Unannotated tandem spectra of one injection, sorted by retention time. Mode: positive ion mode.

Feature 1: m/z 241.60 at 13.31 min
<mz>140.051 141.123 154.073 166.868 168.109 171.082 185.183 210.253 213.145 223.116</mz>
<I>1.000 0.150 0.875 0.034 0.097 0.039 0.066 0.842 0.034 0.064</I>

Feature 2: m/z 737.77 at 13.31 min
<mz>629.338 647.385 665.293 683.258 684.596 701.278 702.500 718.554 719.348 720.476</mz>
<I>0.320 0.517 0.546 0.563 0.222 0.665 0.484 0.248 0.954 1.000</I>

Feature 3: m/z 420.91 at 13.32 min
<mz>288.951 337.039 348.885 375.145 384.438 389.343 393.396 402.279 403.257 411.502</mz>
<I>0.201 0.181 0.164 0.185 0.331 0.191 0.253 1.000 0.797 0.528</I>

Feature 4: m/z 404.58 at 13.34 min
<mz>137.063 330.352 360.740 372.058 373.231 377.425 386.094 386.864 394.967 395.953</mz>
<I>0.120 0.160 0.266 0.122 0.171 0.243 0.906 0.132 1.000 0.246</I>

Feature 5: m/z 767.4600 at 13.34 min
<mz>400.261 658.383 676.227 694.305 712.291 713.351 730.238 731.409 748.377 749.429</mz>
<I>0.247 0.170 0.270 0.396 0.423 0.158 0.492 0.214 1.000 0.373</I>

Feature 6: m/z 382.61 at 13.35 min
<mz>240.174 284.319 336.259 347.293 351.363 355.422 364.199 365.215 373.049 374.011</mz>
<I>0.136 0.191 0.146 0.294 0.176 0.192 1.000 0.442 0.521 0.175</I>

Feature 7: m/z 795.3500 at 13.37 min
<mz>687.539 705.382 722.312 723.010 740.190 741.414 758.288 759.383 776.241 777.393</mz>
<I>0.089 0.162 0.102 0.089 0.170 0.150 0.190 0.310 0.591 1.000</I>

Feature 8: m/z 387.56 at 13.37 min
<mz>282.285 313.256 320.264 325.339 327.321 336.204 360.300 361.007 368.796 377.796</mz>
<I>0.069 0.271 0.052 0.052 0.089 0.090 1.000 0.389 0.075 0.093</I>

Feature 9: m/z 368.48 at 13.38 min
<mz>255.183 308.307 322.300 333.709 335.897 337.001 341.213 350.228 359.422 360.275</mz>
<I>0.227 0.441 0.274 0.225 0.340 0.323 0.264 1.000 0.372 0.321</I>

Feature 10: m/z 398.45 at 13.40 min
<mz>312.229 320.227 352.708 362.949 366.307 367.224 380.345 381.318 389.084 390.255</mz>
<I>0.207 0.169 0.211 0.232 0.263 0.397 1.000 0.531 0.194 0.589</I>

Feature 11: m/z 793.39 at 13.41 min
<mz>408.872 417.944 425.925 729.337 757.312 757.951 769.720 774.435 775.510 776.575</mz>
<I>0.209 0.152 0.291 0.162 0.217 0.196 0.244 0.610 1.000 0.283</I>

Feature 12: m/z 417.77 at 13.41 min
<mz>287.321 318.210 365.439 381.281 392.471 399.301 399.958 401.429 408.484 409.478</mz>
<I>0.031 0.074 0.133 0.032 0.190 0.232 0.114 0.401 1.000 0.037</I>

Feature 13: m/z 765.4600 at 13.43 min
<mz>602.629 620.540 638.375 656.332 673.727 674.372 692.294 710.272 728.263 746.234</mz>
<I>0.034 0.078 0.160 0.463 0.071 0.628 0.794 0.657 0.745 1.000</I>

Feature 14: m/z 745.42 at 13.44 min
<mz>619.475 636.755 637.385 655.367 673.348 691.232 708.690 709.411 726.706 727.449</mz>
<I>0.080 0.061 0.121 0.434 0.851 1.000 0.155 0.799 0.318 0.728</I>

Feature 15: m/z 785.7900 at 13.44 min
<mz>351.282 418.270 653.597 655.614 731.702 741.625 749.579 750.743 767.585 768.652</mz>
<I>0.032 0.026 0.033 0.051 0.026 0.041 0.134 0.068 1.000 0.422</I>

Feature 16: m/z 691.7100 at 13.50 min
<mz>335.082 337.057 489.451 583.195 600.925 601.567 619.297 637.304 655.219 673.257</mz>
<I>0.032 0.029 0.032 0.064 0.127 0.117 0.384 0.433 0.693 1.000</I>

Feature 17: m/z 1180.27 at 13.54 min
<mz>669.755 689.326 780.278 781.428 782.532 783.184 798.604 799.332 801.588 858.533</mz>
<I>0.049 0.059 0.054 0.098 1.000 0.158 0.205 0.111 0.056 0.050</I>

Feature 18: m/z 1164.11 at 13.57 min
<mz>401.475 655.305 691.545 782.456 783.195 801.622 962.262 1045.400 1145.888</mz>
<I>0.027 0.039 0.045 1.000 0.396 0.126 0.027 0.026 0.028</I>

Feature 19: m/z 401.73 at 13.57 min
<mz>309.331 318.370 325.114 327.364 343.277 352.299 365.382 374.395 383.379 392.370</mz>
<I>0.053 0.248 0.046 0.313 0.107 0.099 0.397 1.000 0.651 0.237</I>

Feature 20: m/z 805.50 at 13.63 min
<mz>637.194 655.297 673.563 691.391 709.431 727.224 769.241 786.654 787.284 787.936</mz>
<I>0.278 0.474 0.572 1.000 0.760 0.566 0.998 0.818 0.491 0.292</I>

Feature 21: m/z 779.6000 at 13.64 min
<mz>395.328 407.257 409.342 655.779 672.967 679.567 736.228 743.487 761.030 761.860</mz>
<I>0.167 0.128 0.236 0.208 0.158 0.653 0.273 0.618 0.932 1.000</I>

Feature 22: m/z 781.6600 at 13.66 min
<mz>395.378 401.382 479.467 525.570 651.501 653.471 737.686 745.587 763.549 764.605</mz>
<I>0.170 0.684 0.219 0.216 0.147 0.167 0.254 0.144 1.000 0.359</I>

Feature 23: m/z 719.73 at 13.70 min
<mz>575.539 593.557 611.297 629.297 646.740 647.417 665.246 683.189 701.197 702.506</mz>
<I>0.033 0.073 0.277 0.897 0.103 0.762 0.640 0.722 1.000 0.022</I>

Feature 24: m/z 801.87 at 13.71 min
<mz>611.511 645.516 671.627 689.549 690.590 765.668 766.670 783.044 783.649 784.636</mz>
<I>0.029 0.021 0.034 0.208 0.067 0.141 0.051 0.068 1.000 0.412</I>

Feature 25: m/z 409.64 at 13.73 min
<mz>305.207 326.293 335.152 342.357 344.165 351.426 373.435 382.391 391.344 400.336</mz>
<I>0.043 0.058 0.092 0.040 0.207 0.053 0.188 0.716 1.000 0.860</I>

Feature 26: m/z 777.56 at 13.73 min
<mz>333.793 409.338 409.989 677.529 678.310 741.199 741.914 758.407 759.427 760.484</mz>
<I>0.144 0.194 0.208 0.819 0.149 0.329 0.168 0.186 1.000 0.414</I>

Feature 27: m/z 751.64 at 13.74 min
<mz>346.340 372.302 678.692 696.809 714.495 715.358 729.260 732.635 733.636 734.616</mz>
<I>0.204 0.146 0.089 0.105 0.319 0.216 0.078 1.000 0.595 0.336</I>

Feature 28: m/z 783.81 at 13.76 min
<mz>627.617 655.541 656.591 671.557 683.552 684.626 721.736 739.626 740.607 765.509</mz>
<I>0.112 0.438 0.104 0.079 0.304 0.125 0.065 1.000 0.438 0.149</I>

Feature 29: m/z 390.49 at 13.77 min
<mz>307.020 331.302 345.237 354.151 358.307 362.990 372.092 373.060 381.063 382.240</mz>
<I>0.047 0.048 0.054 0.082 0.082 0.296 0.748 0.121 1.000 0.118</I>

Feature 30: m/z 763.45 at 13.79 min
<mz>637.470 655.367 673.361 691.311 708.234 709.275 726.403 727.267 744.232 745.321</mz>
<I>0.198 0.551 0.839 0.891 0.223 0.792 0.301 0.820 0.319 1.000</I>

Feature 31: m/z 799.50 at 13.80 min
<mz>367.254 409.412 583.603 601.507 611.525 659.520 741.505 780.501 781.569 782.620</mz>
<I>0.094 0.654 0.095 0.529 0.096 0.367 1.000 0.132 0.651 0.131</I>

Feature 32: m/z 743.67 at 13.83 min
<mz>635.422 653.377 671.192 688.600 689.270 706.620 707.371 724.511 725.292 726.558</mz>
<I>0.156 0.333 0.695 0.149 0.793 0.141 0.890 0.354 1.000 0.078</I>

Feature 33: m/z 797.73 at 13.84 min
<mz>367.242 395.260 408.410 409.098 567.461 599.374 697.696 761.555 779.606 780.676</mz>
<I>0.149 0.140 0.269 0.220 0.117 0.068 0.141 0.137 1.000 0.090</I>

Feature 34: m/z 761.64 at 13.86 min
<mz>571.317 617.396 634.863 635.521 653.268 671.268 689.250 707.268 725.242 743.212</mz>
<I>0.030 0.080 0.025 0.131 0.292 0.495 0.610 0.643 0.713 1.000</I>

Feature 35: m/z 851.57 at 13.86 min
<mz>580.863 712.931 742.580 761.018 811.633 814.324 815.282 815.957 832.613 833.591</mz>
<I>0.111 0.161 0.136 0.151 0.176 0.493 0.306 0.446 1.000 0.471</I>

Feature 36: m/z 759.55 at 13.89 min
<mz>631.384 633.397 651.329 669.190 686.610 687.276 704.729 705.394 723.165 741.200</mz>
<I>0.091 0.146 0.359 0.538 0.096 0.473 0.130 0.607 0.694 1.000</I>

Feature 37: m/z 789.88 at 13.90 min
<mz>367.338 382.332 391.471 409.418 699.234 717.444 735.494 753.287 771.520 781.617</mz>
<I>0.129 0.232 0.159 1.000 0.132 0.164 0.113 0.125 0.270 0.229</I>

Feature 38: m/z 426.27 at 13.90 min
<mz>305.907 351.096 367.032 372.307 383.109 389.922 398.443 399.349 408.377 409.282</mz>
<I>0.266 0.307 0.247 0.320 0.267 1.000 0.675 0.631 0.415 0.313</I>

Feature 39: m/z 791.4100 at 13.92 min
<mz>367.259 382.244 391.482 401.409 409.423 410.453 765.595 781.777 783.582 784.762</mz>
<I>0.060 0.163 0.133 0.191 1.000 0.070 0.059 0.111 0.354 0.080</I>

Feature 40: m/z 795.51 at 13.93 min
<mz>411.074 611.825 618.557 639.461 681.496 736.767 759.604 762.597 776.597 777.535</mz>
<I>0.104 0.081 0.075 0.081 0.147 0.169 0.241 0.077 0.385 1.000</I>

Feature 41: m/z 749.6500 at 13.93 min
<mz>623.224 641.188 659.323 676.664 677.416 695.370 712.275 713.248 730.457 731.309</mz>
<I>0.140 0.443 0.649 0.238 0.561 0.684 0.106 0.782 0.218 1.000</I>

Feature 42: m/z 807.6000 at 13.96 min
<mz>409.469 547.493 549.415 581.344 690.366 691.518 748.733 749.452 750.527 789.477</mz>
<I>0.179 0.164 0.131 0.132 0.643 0.154 0.165 1.000 0.359 0.181</I>

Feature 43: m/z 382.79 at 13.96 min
<mz>294.301 326.367 336.689 347.382 352.772 354.274 361.320 364.393 365.371 374.361</mz>
<I>0.224 0.308 0.245 0.915 0.449 0.404 0.402 0.746 1.000 0.987</I>

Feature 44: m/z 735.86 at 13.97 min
<mz>609.434 627.227 645.216 663.211 671.401 672.464 681.276 699.210 716.711 717.318</mz>
<I>0.108 0.274 0.477 0.610 1.000 0.282 0.461 0.607 0.128 0.744</I>

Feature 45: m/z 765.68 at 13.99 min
<mz>656.269 674.320 692.251 693.437 710.349 711.438 728.299 729.353 746.256 747.441</mz>
<I>0.340 0.517 0.663 0.147 0.556 0.135 0.641 0.163 1.000 0.296</I>

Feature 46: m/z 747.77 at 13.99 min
<mz>621.380 639.215 656.770 657.372 675.293 693.162 710.692 711.340 728.741 729.353</mz>
<I>0.150 0.432 0.234 0.799 0.749 0.858 0.119 0.773 0.344 1.000</I>

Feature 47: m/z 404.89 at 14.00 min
<mz>135.965 344.239 345.381 372.326 373.163 377.176 385.221 386.310 387.383 395.368</mz>
<I>0.211 0.223 0.125 0.127 0.132 0.197 0.157 1.000 0.313 0.361</I>

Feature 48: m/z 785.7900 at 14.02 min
<mz>670.598 671.580 672.763 673.655 674.573 675.591 749.675 766.849 767.679 768.619</mz>
<I>0.049 0.114 0.055 0.078 0.100 0.047 0.106 0.259 1.000 0.377</I>

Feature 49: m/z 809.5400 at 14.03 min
<mz>691.596 718.241 736.227 749.753 750.531 751.483 754.500 772.323 790.284 791.582</mz>
<I>0.581 0.445 0.443 0.345 0.923 0.364 0.335 0.629 1.000 0.281</I>

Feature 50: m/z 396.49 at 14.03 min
<mz>290.085 330.128 339.111 348.060 359.837 369.078 377.662 378.286 386.962 387.790</mz>
<I>0.063 0.074 0.107 0.270 0.092 0.678 0.214 1.000 0.758 0.119</I>

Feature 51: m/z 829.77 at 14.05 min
<mz>699.615 700.747 717.580 718.696 793.650 794.706 811.622 812.628</mz>
<I>0.045 0.022 0.185 0.049 0.123 0.048 1.000 0.428</I>

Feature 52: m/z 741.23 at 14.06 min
<mz>668.459 669.363 686.245 687.329 704.411 705.452 721.988 722.644 723.601 724.596</mz>
<I>0.123 0.192 0.142 0.374 0.383 0.496 0.188 0.986 1.000 0.289</I>

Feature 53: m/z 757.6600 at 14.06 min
<mz>627.514 645.487 646.485 695.462 721.515 722.749 739.517 740.578</mz>
<I>0.056 0.213 0.058 0.022 0.087 0.038 1.000 0.366</I>

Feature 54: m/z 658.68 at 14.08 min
<mz>279.193 342.055 441.000 519.179 575.654 576.573 597.248 615.522 640.205 641.338</mz>
<I>0.069 0.240 0.946 0.083 1.000 0.120 0.079 0.070 0.138 0.058</I>

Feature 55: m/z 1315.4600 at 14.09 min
<mz>579.389 597.311 692.545 710.497 823.272 857.421 875.364 974.542 1019.250 1073.594</mz>
<I>0.107 0.241 0.026 0.335 0.040 0.050 1.000 0.027 0.037 0.047</I>

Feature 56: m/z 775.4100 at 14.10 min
<mz>390.305 394.398 395.147 399.379 400.427 401.476 408.402 755.438 756.598 757.428</mz>
<I>0.346 0.721 0.416 0.579 0.534 0.536 1.000 0.423 0.733 0.757</I>

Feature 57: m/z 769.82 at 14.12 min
<mz>653.568 654.635 671.573 672.607 707.631 725.638 726.663 733.649 751.644 752.608</mz>
<I>0.163 0.046 0.497 0.117 0.046 0.188 0.071 0.078 1.000 0.383</I>

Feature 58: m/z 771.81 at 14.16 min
<mz>655.527 656.661 672.797 673.623 674.574 735.623 736.683 753.588 754.700</mz>
<I>0.124 0.033 0.047 0.265 0.088 0.102 0.041 1.000 0.371</I>

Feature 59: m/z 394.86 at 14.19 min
<mz>318.373 327.382 336.192 358.226 358.917 367.268 367.936 376.205 376.950 385.189</mz>
<I>0.226 0.289 0.349 0.422 0.257 1.000 0.426 0.581 0.271 0.147</I>

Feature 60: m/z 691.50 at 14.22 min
<mz>321.153 489.340 547.376 565.405 583.256 601.168 619.237 637.188 655.210 673.209</mz>
<I>0.031 0.028 0.052 0.077 0.215 0.583 0.763 0.630 0.710 1.000</I>

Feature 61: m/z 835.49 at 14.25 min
<mz>691.064 709.508 727.274 744.472 745.290 762.766 763.463 781.289 799.286 817.178</mz>
<I>0.061 0.247 0.572 0.056 0.540 0.200 0.383 0.499 1.000 0.987</I>

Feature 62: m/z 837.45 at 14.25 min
<mz>692.549 710.409 727.772 728.444 746.326 764.398 782.407 800.290 818.250 819.566</mz>
<I>0.068 0.196 0.065 0.372 0.484 0.458 0.500 0.688 1.000 0.052</I>

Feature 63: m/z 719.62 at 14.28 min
<mz>533.238 551.219 575.559 593.600 611.332 629.261 647.283 665.276 683.231 701.192</mz>
<I>0.020 0.028 0.053 0.099 0.291 0.708 1.000 0.732 0.729 0.935</I>

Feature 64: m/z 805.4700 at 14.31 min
<mz>393.339 423.466 438.403 655.569 673.283 691.404 709.264 727.320 786.628 787.230</mz>
<I>0.214 0.431 0.218 0.221 0.509 0.485 0.288 0.335 0.500 1.000</I>

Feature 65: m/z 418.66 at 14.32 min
<mz>344.072 373.015 382.182 382.833 386.914 391.097 392.035 400.031 400.729 409.209</mz>
<I>0.068 0.101 0.369 0.117 0.078 0.510 0.124 0.584 0.276 1.000</I>

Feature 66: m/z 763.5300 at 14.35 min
<mz>619.374 637.285 655.330 673.305 690.780 691.403 709.215 726.672 727.284 745.220</mz>
<I>0.094 0.194 0.509 0.761 0.095 0.715 0.755 0.061 0.753 1.000</I>

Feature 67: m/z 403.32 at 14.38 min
<mz>299.694 320.055 345.879 357.759 366.899 371.020 375.143 375.807 384.986 393.722</mz>
<I>0.100 0.162 0.115 0.146 0.375 0.090 0.169 0.964 1.000 0.486</I>

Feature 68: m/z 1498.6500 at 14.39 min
<mz>597.434 710.374 839.453 857.393 858.591 940.447 1039.427 1057.436 1058.468 1380.295</mz>
<I>0.064 0.115 0.059 1.000 0.128 0.207 0.075 0.372 0.075 0.147</I>

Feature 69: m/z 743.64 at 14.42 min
<mz>422.997 635.331 653.300 671.204 688.427 689.302 706.598 707.218 724.627 725.260</mz>
<I>0.052 0.095 0.195 0.585 0.087 0.756 0.067 0.656 0.182 1.000</I>

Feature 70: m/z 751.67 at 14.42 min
<mz>395.240 642.501 660.345 678.275 696.256 697.220 714.370 715.310 732.266 733.413</mz>
<I>0.124 0.144 0.315 0.421 0.536 0.101 0.677 0.118 1.000 0.255</I>

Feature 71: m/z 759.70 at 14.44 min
<mz>633.488 651.226 668.702 669.363 687.196 704.740 705.380 723.367 740.810 741.427</mz>
<I>0.168 0.469 0.093 0.572 0.782 0.183 0.659 0.862 0.365 1.000</I>

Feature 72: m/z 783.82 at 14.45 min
<mz>369.333 413.310 481.386 499.426 653.559 671.558 683.547 747.616 765.617 766.622</mz>
<I>0.043 0.053 0.079 0.070 0.058 0.104 0.047 0.132 1.000 0.091</I>

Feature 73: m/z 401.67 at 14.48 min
<mz>318.376 327.330 334.383 336.367 361.309 365.436 374.385 383.394 392.226 392.929</mz>
<I>0.076 0.146 0.028 0.139 0.021 0.239 1.000 0.828 0.155 0.030</I>

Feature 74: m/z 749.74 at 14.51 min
<mz>641.400 659.183 676.720 677.361 694.629 695.309 712.583 713.313 730.530 731.317</mz>
<I>0.463 0.851 0.186 0.767 0.222 0.940 0.199 0.847 0.288 1.000</I>

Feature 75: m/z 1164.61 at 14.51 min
<mz>697.607 782.737 783.571 785.672 1030.698 1080.731 1099.209 1127.980 1146.157</mz>
<I>0.034 1.000 0.025 0.024 0.045 0.070 0.184 0.048 0.135</I>

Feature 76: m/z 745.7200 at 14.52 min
<mz>311.196 619.355 636.645 637.437 655.317 673.226 690.791 691.411 709.242 727.221</mz>
<I>0.052 0.096 0.024 0.102 0.439 0.842 0.114 0.891 1.000 0.935</I>

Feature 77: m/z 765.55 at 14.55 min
<mz>602.456 620.475 638.369 656.276 674.270 692.283 710.281 727.689 728.308 746.255</mz>
<I>0.032 0.066 0.126 0.380 0.632 0.719 0.615 0.053 0.642 1.000</I>

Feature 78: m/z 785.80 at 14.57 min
<mz>655.597 656.600 673.619 674.636 749.654 750.630 767.637 768.594</mz>
<I>0.059 0.028 0.154 0.059 0.082 0.048 1.000 0.411</I>

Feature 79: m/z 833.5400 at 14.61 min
<mz>397.262 689.362 707.354 725.341 743.232 761.430 779.479 797.325 814.874 815.640</mz>
<I>0.134 0.478 0.337 0.340 1.000 0.839 0.701 0.697 0.504 0.968</I>

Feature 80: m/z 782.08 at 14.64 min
<mz>342.316 373.457 374.450 382.410 391.248 400.263 401.071 653.274 763.628 765.633</mz>
<I>0.096 0.111 0.076 0.186 0.075 1.000 0.586 0.100 0.146 0.300</I>

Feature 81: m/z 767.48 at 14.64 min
<mz>658.270 675.804 676.413 694.187 712.263 730.319 731.524 748.466 749.601 750.655</mz>
<I>0.302 0.087 0.218 0.468 0.473 0.502 0.090 0.725 1.000 0.774</I>

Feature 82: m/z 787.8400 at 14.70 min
<mz>657.495 674.583 675.506 725.666 751.614 752.810 767.836 768.874 769.666 770.641</mz>
<I>0.029 0.054 0.123 0.023 0.095 0.021 0.024 0.246 1.000 0.157</I>

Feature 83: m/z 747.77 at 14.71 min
<mz>621.411 639.045 657.351 675.273 693.385 703.608 711.200 728.777 729.429 730.736</mz>
<I>0.084 0.095 0.330 0.735 0.935 0.147 0.836 0.187 1.000 0.130</I>

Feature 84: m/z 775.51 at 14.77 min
<mz>394.653 655.189 656.221 673.281 709.019 727.188 745.214 746.913 757.417 767.683</mz>
<I>0.438 1.000 0.460 0.851 0.428 0.903 0.985 0.498 0.815 0.528</I>

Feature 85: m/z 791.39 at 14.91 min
<mz>370.159 373.407 659.389 676.712 715.951 748.718 755.794 770.832 772.576 773.674</mz>
<I>0.081 0.139 0.120 0.105 0.110 0.092 0.154 0.107 1.000 0.099</I>

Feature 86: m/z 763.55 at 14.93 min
<mz>601.578 619.428 637.349 655.300 673.264 691.279 708.766 709.423 727.338 745.269</mz>
<I>0.043 0.100 0.183 0.542 0.769 0.892 0.072 0.633 0.795 1.000</I>

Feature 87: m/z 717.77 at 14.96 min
<mz>307.320 515.072 591.295 609.167 627.288 645.224 662.685 663.372 681.191 699.293</mz>
<I>0.059 0.046 0.137 0.314 0.268 0.352 0.089 0.462 0.490 1.000</I>

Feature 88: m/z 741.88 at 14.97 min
<mz>611.456 629.601 705.682 723.584 724.656</mz>
<I>0.037 0.138 0.070 1.000 0.165</I>

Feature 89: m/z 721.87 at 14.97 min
<mz>315.056 544.461 607.440 649.722 685.750 691.475 701.199 703.145 703.751 704.760</mz>
<I>0.175 0.298 0.287 0.347 1.000 0.358 0.295 0.161 0.688 0.186</I>

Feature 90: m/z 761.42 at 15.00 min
<mz>365.943 606.005 653.263 670.284 671.232 680.636 706.174 725.401 742.354 743.367</mz>
<I>0.375 0.349 0.308 0.304 0.593 0.359 0.474 0.882 1.000 0.813</I>

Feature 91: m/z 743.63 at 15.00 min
<mz>630.541 631.502 653.258 680.591 706.484 707.716 724.603 725.607 726.603</mz>
<I>0.173 0.037 0.021 0.040 0.090 0.035 1.000 0.279 0.027</I>

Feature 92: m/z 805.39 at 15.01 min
<mz>389.462 391.670 395.702 423.433 655.304 769.970 774.219 785.457 786.637 787.445</mz>
<I>0.137 0.283 0.125 0.134 0.128 0.266 0.227 0.177 0.445 1.000</I>

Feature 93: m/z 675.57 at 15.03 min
<mz>278.209 585.095 585.767 602.668 603.497 621.570 639.169 640.052 657.301 658.491</mz>
<I>0.046 0.052 0.047 0.047 0.202 0.143 0.509 0.119 1.000 0.098</I>

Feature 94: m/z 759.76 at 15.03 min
<mz>532.871 669.228 687.304 689.277 705.291 722.811 723.511 728.868 740.854 741.610</mz>
<I>0.210 0.237 0.545 0.190 0.415 0.177 0.292 0.193 0.507 1.000</I>

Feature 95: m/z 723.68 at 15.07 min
<mz>594.288 608.193 651.390 669.460 687.188 688.030 704.698 705.585 706.599 714.910</mz>
<I>0.277 0.114 0.265 0.727 1.000 0.067 0.438 0.976 0.075 0.056</I>

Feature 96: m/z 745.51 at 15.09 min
<mz>601.405 619.305 637.448 655.248 673.238 691.234 708.573 709.387 726.657 727.426</mz>
<I>0.088 0.117 0.277 0.778 0.887 0.946 0.112 0.888 0.168 1.000</I>

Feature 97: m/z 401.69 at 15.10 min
<mz>318.208 327.217 334.191 336.175 337.037 343.273 365.388 374.333 383.342 392.400</mz>
<I>0.055 0.141 0.032 0.114 0.028 0.035 0.260 1.000 0.852 0.206</I>

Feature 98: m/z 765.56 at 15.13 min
<mz>638.331 656.304 674.212 692.247 693.366 710.276 728.263 729.346 746.237 747.363</mz>
<I>0.135 0.372 0.678 0.782 0.051 0.666 0.756 0.058 1.000 0.067</I>

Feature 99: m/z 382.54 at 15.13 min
<mz>222.986 229.205 307.992 313.338 347.230 351.291 355.394 364.180 373.110 374.049</mz>
<I>0.056 0.055 0.244 0.127 0.053 0.131 0.458 0.849 1.000 0.153</I>

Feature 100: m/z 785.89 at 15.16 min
<mz>655.607 656.640 673.571 674.660 749.626 750.727 767.645 768.611</mz>
<I>0.056 0.023 0.184 0.066 0.082 0.046 1.000 0.475</I>

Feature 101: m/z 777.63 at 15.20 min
<mz>633.504 651.444 669.298 687.315 704.834 705.462 723.251 741.298 758.767 759.407</mz>
<I>0.102 0.210 0.487 0.739 0.129 0.613 0.777 0.899 0.128 1.000</I>

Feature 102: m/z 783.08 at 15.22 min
<mz>365.443 374.374 401.410 653.479 655.447 671.467 747.596 764.871 765.636 766.642</mz>
<I>0.086 0.147 0.688 0.084 0.092 0.161 0.166 0.159 1.000 0.140</I>

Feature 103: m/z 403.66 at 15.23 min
<mz>275.169 329.249 338.231 345.371 354.392 367.339 376.404 385.152 385.912 394.247</mz>
<I>0.086 0.132 0.234 0.093 0.148 0.330 1.000 0.888 0.295 0.350</I>

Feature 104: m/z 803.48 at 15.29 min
<mz>365.299 374.237 392.346 401.359 422.220 654.737 765.671 773.336 783.625 784.586</mz>
<I>0.192 0.203 0.247 0.166 1.000 0.239 0.181 0.270 0.604 0.723</I>

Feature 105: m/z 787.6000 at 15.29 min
<mz>656.591 673.469 674.533 675.615 724.669 750.620 768.598 769.639 770.701</mz>
<I>0.050 0.034 0.128 0.020 0.022 0.079 1.000 0.166 0.033</I>

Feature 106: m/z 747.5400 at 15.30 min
<mz>656.453 657.338 674.270 675.328 692.466 693.333 710.211 711.446 728.371 729.293</mz>
<I>0.207 0.415 0.241 0.732 0.368 0.847 0.468 0.854 0.486 1.000</I>

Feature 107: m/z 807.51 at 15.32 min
<mz>656.849 675.443 692.425 693.413 710.399 711.332 729.409 771.165 788.418 789.339</mz>
<I>0.407 0.681 0.468 0.853 0.355 0.831 0.471 0.717 0.673 1.000</I>

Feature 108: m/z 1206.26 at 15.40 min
<mz>783.882 801.671 803.314 803.948 824.580 1132.951 1144.968 1146.910 1170.205 1187.735</mz>
<I>0.142 0.140 0.227 0.453 1.000 0.091 0.366 0.072 0.066 0.154</I>

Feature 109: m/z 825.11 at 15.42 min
<mz>365.383 367.154 374.233 392.285 422.377 765.627 783.591 794.470 795.180 807.508</mz>
<I>0.178 0.179 0.160 0.248 1.000 0.438 0.155 0.314 0.261 0.129</I>

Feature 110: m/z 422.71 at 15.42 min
<mz>325.292 327.206 365.406 374.260 375.035 392.449 393.721 395.310 404.228 413.216</mz>
<I>0.037 0.044 0.102 0.272 0.036 1.000 0.022 0.031 0.218 0.106</I>

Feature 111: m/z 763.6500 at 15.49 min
<mz>601.507 619.516 637.489 655.233 673.255 691.242 708.658 709.393 727.259 745.232</mz>
<I>0.045 0.086 0.156 0.548 0.771 0.893 0.070 0.680 0.835 1.000</I>

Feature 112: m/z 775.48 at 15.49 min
<mz>393.450 394.290 401.426 402.402 637.293 721.167 739.361 745.242 757.244 767.794</mz>
<I>0.162 0.352 0.353 0.187 0.144 0.137 0.190 0.154 1.000 0.241</I>

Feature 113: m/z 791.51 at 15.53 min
<mz>374.982 404.965 543.025 677.856 682.204 700.343 736.355 754.265 772.512 773.619</mz>
<I>0.381 0.276 0.319 0.287 0.308 0.264 0.290 0.321 1.000 0.439</I>

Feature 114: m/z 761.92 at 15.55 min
<mz>377.289 395.236 671.492 689.257 707.399 725.209 725.908 743.455 745.192 745.959</mz>
<I>0.249 0.366 0.264 0.361 0.541 0.474 0.189 1.000 0.573 0.307</I>

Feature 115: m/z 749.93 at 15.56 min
<mz>419.311 507.348 523.330 551.421 641.182 659.264 677.253 695.214 713.336 731.407</mz>
<I>0.275 0.406 0.256 0.253 0.264 0.411 0.400 0.480 0.655 1.000</I>

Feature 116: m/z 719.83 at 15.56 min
<mz>593.575 611.268 629.228 647.224 664.805 665.409 682.568 683.384 701.296 702.635</mz>
<I>0.056 0.164 0.454 0.625 0.054 0.442 0.049 0.652 1.000 0.128</I>

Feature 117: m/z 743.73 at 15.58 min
<mz>379.118 575.167 593.328 635.422 653.365 671.246 689.174 707.165 724.572 725.210</mz>
<I>0.033 0.076 0.060 0.042 0.188 0.670 0.768 0.980 0.101 1.000</I>

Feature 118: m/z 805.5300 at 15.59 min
<mz>374.930 392.659 413.314 423.458 774.670 783.567 784.644 785.627 786.571 787.505</mz>
<I>0.350 0.357 0.333 1.000 0.536 0.442 0.681 0.516 0.291 0.610</I>

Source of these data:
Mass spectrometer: LTQ Advantage Max spectrometer
Run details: run type: standard; method: LTQ Advantage Max
Data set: Cyanobacteria, secondary metabolites
